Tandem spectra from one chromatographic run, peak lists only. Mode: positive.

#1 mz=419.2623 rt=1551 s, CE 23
51.1957[77]
51.6500[77]
52.2112[91]
52.2128[82]
52.5595[84]
53.3022[97]
55.4029[83]
74.0520[86]
82.7389[88]
103.1446[81]
128.3011[79]
128.4470[91]
144.3282[100]
162.7231[95]
205.5290[90]

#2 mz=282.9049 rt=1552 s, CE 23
74.0988[95]
164.9039[100]
177.1724[94]
182.9335[96]
254.0352[94]
278.7719[85]

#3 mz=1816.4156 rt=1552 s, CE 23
216.7803[76]
388.9822[85]
618.7286[77]
621.2950[79]
675.8859[79]
730.2462[90]
1035.1820[100]
1264.2021[91]

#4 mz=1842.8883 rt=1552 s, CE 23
209.1650[79]
222.8822[94]
538.3741[88]
581.0441[100]
633.1438[93]
777.4390[78]
780.0634[80]
1029.9406[81]
1507.3258[80]

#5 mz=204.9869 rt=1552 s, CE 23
62.0853[9]
88.9781[14]
116.0871[9]
134.1417[8]
204.9871[100]

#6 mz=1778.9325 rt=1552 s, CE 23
222.7309[85]
285.6154[92]
344.2418[82]
423.2307[84]
468.6945[88]
759.2100[100]
801.3337[93]
1160.6414[90]

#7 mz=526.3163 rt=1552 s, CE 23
101.9732[58]
102.8518[53]
110.1256[52]
158.9566[50]
202.0654[100]
460.9221[59]

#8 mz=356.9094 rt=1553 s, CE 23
51.9675[46]
94.0811[49]
150.0267[51]
163.1955[43]
202.0658[100]

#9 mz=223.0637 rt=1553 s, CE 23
55.4426[13]
56.5305[13]
58.4480[12]
66.7396[12]
67.7262[13]
85.1929[12]
97.1590[13]
103.4535[12]
103.6869[12]
223.0639[100]

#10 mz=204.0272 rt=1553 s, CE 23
97.0789[13]
204.0268[100]

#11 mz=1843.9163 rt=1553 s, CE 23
155.5534[61]
169.8784[67]
205.9980[66]
206.8223[70]
383.7159[90]
455.5630[75]
463.1805[79]
465.1573[62]
957.9540[78]
1060.5126[79]
1623.9479[100]
1679.7737[86]

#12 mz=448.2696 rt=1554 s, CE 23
58.0155[81]
67.8965[82]
95.0937[81]
123.8890[79]
130.9456[100]
300.6975[82]

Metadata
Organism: Homo sapiens
Instrument: Thermo Orbitrap Exploris 240
Study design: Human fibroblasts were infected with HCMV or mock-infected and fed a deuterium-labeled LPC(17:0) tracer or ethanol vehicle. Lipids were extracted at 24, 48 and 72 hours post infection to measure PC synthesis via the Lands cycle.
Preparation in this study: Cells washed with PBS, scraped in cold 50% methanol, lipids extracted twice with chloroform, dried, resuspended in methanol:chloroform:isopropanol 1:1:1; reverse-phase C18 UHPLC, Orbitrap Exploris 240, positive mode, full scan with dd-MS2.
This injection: time: 48 hours post infection; strain: HFF-hTERT fibroblasts; material: cultured fibroblast cells; treatment: HCMV infection (TB40/E-GFP)
Project: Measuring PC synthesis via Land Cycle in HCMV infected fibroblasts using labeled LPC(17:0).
